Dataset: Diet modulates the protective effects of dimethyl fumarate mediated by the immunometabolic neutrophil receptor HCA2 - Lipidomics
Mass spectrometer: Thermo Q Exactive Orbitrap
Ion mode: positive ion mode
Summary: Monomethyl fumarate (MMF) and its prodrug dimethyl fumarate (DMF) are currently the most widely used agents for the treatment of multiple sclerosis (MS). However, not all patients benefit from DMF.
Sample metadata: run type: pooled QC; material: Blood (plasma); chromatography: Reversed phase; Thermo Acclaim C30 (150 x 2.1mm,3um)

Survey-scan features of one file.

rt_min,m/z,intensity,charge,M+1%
19.10,866.722,1.9e6,1,56
19.10,871.677,1.5e6,1,64
19.10,731.615,1.4e6,1,50
19.10,757.630,8.8e5,1,53
19.10,865.688,1.6e5,-,-
19.10,481.424,1.5e5,-,-
19.10,413.266,1.2e5,-,-
19.10,906.825,1.1e5,-,-
19.10,904.737,1.1e5,1,87
19.10,854.724,9.9e4,-,-
19.13,989.697,3.3e6,1,63
19.13,840.706,1.6e6,1,55
19.13,845.661,1.5e6,1,56
19.13,726.659,1.2e6,1,45
19.13,752.675,9.6e5,1,48
19.13,1010.791,7.8e5,1,61
19.13,960.775,4.4e5,1,61
19.13,1874.441,3.8e5,1,117
19.13,922.760,3.0e5,-,-
19.13,509.456,2.5e5,1,41
19.13,930.752,2.4e5,1,76
19.13,1041.712,2.3e5,1,66
19.13,1009.795,2.3e5,-,-
19.13,1924.456,2.2e5,1,118
19.13,648.891,1.9e5,-,-
19.13,935.708,1.8e5,1,64
19.13,730.612,1.7e5,-,-
19.13,920.838,1.5e5,-,-
19.13,621.487,1.5e5,1,43
19.13,861.635,1.5e5,1,81
19.13,1177.686,1.4e5,1,47
19.13,535.471,1.2e5,-,-
19.15,926.718,8.1e5,-,-
19.15,1018.781,4.8e5,1,73
19.15,1023.739,4.3e5,1,68
19.15,735.567,3.6e5,1,61
19.15,1824.427,2.3e5,-,-
19.15,512.916,2.2e5,-,-
19.15,1132.885,1.5e5,1,78
19.15,685.434,1.5e5,-,-
19.15,1045.801,1.3e5,-,-
19.15,888.655,1.0e5,-,-
19.19,803.636,2.0e5,1,48
19.19,798.680,1.3e5,-,-
19.19,1049.755,1.2e5,-,-
19.25,892.739,4.2e6,1,64
19.25,897.693,3.6e6,1,60
19.25,889.667,4.9e5,1,63
19.25,913.668,4.3e5,1,72
19.25,571.471,2.7e5,1,33
19.25,1825.429,2.1e5,-,-
19.25,927.719,1.7e5,-,-
19.25,863.650,1.6e5,-,-
19.25,687.567,1.6e5,-,-
19.25,689.583,1.1e5,-,-
19.27,939.682,1.7e6,1,67
19.27,912.764,4.5e5,1,53
19.27,856.722,3.7e5,1,57
19.27,917.719,3.5e5,-,-
19.27,809.661,2.4e5,1,60
19.27,891.707,2.3e5,-,-
19.27,962.780,1.6e5,-,-
19.31,783.646,5.0e5,1,56
19.31,724.716,1.1e5,-,-
19.34,915.682,2.3e6,1,71
19.34,1025.754,1.2e6,1,67
19.34,778.690,5.7e5,1,55
19.34,885.693,2.2e5,-,-
19.36,1020.799,2.0e6,1,75
19.36,597.486,1.8e6,1,45
19.36,877.726,1.4e6,1,57
19.36,936.776,7.9e5,1,74
19.36,1777.430,7.9e5,-,-
19.36,600.505,7.5e5,-,-
19.36,1850.440,6.0e5,1,96
19.36,898.764,5.8e5,-,-
19.36,880.738,4.8e5,1,35
19.36,890.780,3.5e5,1,46
19.36,1103.671,2.7e5,-,-
19.36,784.865,2.4e5,-,-
19.36,935.779,2.3e5,-,-
19.36,961.722,1.8e5,1,76
19.36,970.836,1.6e5,-,-
19.36,964.788,1.5e5,-,-
19.36,864.764,1.4e5,-,-
19.36,753.613,1.1e5,-,-
19.36,608.875,1.0e5,-,-
19.39,842.721,4.6e6,1,58
19.39,1876.457,4.3e6,1,135
19.39,816.706,3.6e6,1,59
19.39,623.502,3.6e6,1,40
19.39,1826.441,2.9e6,1,127
19.39,986.789,2.9e6,1,69
19.39,847.677,2.5e6,1,59
19.39,1291.403,1.3e6,1,93
19.39,1425.388,1.3e6,1,94
19.39,1017.712,1.2e6,1,76
19.39,647.502,1.0e6,1,40
19.39,985.793,1.0e6,-,-
19.39,1290.403,8.6e5,-,-
19.39,1153.685,7.9e5,1,65
19.39,1424.387,7.8e5,-,-
19.39,1800.426,4.9e5,1,149
19.39,1221.671,4.8e5,-,-
19.39,1774.411,4.7e5,1,76
19.39,929.749,3.9e5,-,-
19.39,804.706,3.6e5,1,62
19.39,830.722,3.3e5,-,-
19.39,444.929,2.9e5,-,-
19.39,498.900,2.8e5,-,-
19.39,1290.665,2.1e5,-,-
19.39,957.771,2.1e5,-,-
19.39,759.570,1.1e5,-,-
19.43,882.775,3.9e5,-,-
19.43,835.677,2.1e5,-,-
19.43,1008.685,1.9e5,-,-
19.48,1698.379,4.2e6,1,110
19.48,871.744,9.2e5,1,33
19.48,1015.713,5.9e5,1,83
19.48,1748.393,4.7e5,1,138
19.48,852.714,1.9e5,-,-
19.48,594.918,1.0e5,-,-
19.50,1489.332,4.6e6,1,101
19.50,787.619,3.8e6,1,43
19.50,1672.363,3.6e6,1,107
19.50,1622.349,2.9e6,1,123
19.50,1516.351,2.6e6,1,53
19.50,1596.334,1.2e6,1,100
19.50,1723.385,9.2e5,1,133
19.50,808.711,8.3e5,-,-
19.50,740.620,5.9e5,-,-
19.50,807.717,5.5e5,-,-
19.50,1017.579,3.9e5,-,-
19.50,830.606,2.7e5,-,-
19.50,910.761,2.3e5,-,-
19.50,1104.673,2.2e5,-,-
19.50,886.748,2.2e5,-,-
19.50,917.798,2.2e5,-,-
19.50,892.786,1.9e5,-,-
19.50,595.471,1.6e5,-,-
19.54,761.604,3.2e6,1,51
19.54,493.424,3.2e6,1,32
19.54,1463.316,2.9e6,1,108
19.54,813.617,1.0e6,-,-
19.54,657.520,7.0e5,-,-
19.54,782.695,6.9e5,-,-
19.54,369.350,6.1e5,-,-
19.54,949.594,5.6e5,-,-
19.54,803.589,4.1e5,-,-
19.54,1486.247,3.3e5,-,-
19.54,566.888,2.7e5,-,-
19.58,1546.318,4.4e6,1,117
19.58,439.377,1.6e6,-,-
19.58,577.518,1.1e6,1,41
19.58,711.568,7.2e5,1,57
19.58,580.903,2.7e5,-,-
19.58,982.782,2.1e5,-,-
19.58,810.715,2.1e5,-,-
19.58,939.782,1.8e5,-,-
19.61,1648.365,3.8e6,1,118
19.61,1675.381,2.6e6,1,71
19.61,1572.333,2.5e6,1,115
19.61,856.737,1.6e6,1,50
19.61,906.752,1.4e6,1,73
19.61,1725.395,1.1e6,-,-
19.61,861.691,7.7e5,1,42
19.61,860.740,7.3e5,-,-
19.61,1541.363,7.2e5,1,86
19.61,911.709,7.0e5,1,43
19.61,1567.380,6.5e5,1,95
19.61,891.669,4.4e5,-,-
19.61,1644.411,3.9e5,1,88
19.61,1852.457,3.5e5,1,151
19.61,634.875,2.2e5,-,-
19.61,692.833,1.7e5,-,-
19.65,941.697,3.7e6,1,66
19.65,1700.391,3.0e6,1,95
19.65,1726.410,2.8e6,1,125
19.65,1598.347,2.1e6,1,106
19.65,903.742,1.9e6,1,72
19.65,602.521,1.9e6,-,-
19.65,932.768,1.9e6,1,60
19.65,1828.456,1.7e6,1,109
19.65,1625.367,1.7e6,1,62
19.65,1879.476,1.6e6,-,-
19.65,839.651,1.5e6,1,64
19.65,962.790,1.4e6,1,66
19.65,813.637,1.4e6,1,59
19.65,924.780,1.4e6,-,-
19.65,1776.425,1.1e6,1,152
19.65,1020.799,1.1e6,-,-
19.65,801.696,1.0e6,1,48
19.65,1750.408,9.7e5,1,111
19.65,937.724,7.2e5,1,55
19.65,958.784,6.6e5,1,65
19.65,1129.685,4.3e5,-,-
19.65,859.748,3.6e5,-,-
19.65,1197.673,3.2e5,-,-
19.65,775.678,2.4e5,-,-
19.65,862.748,2.2e5,-,-
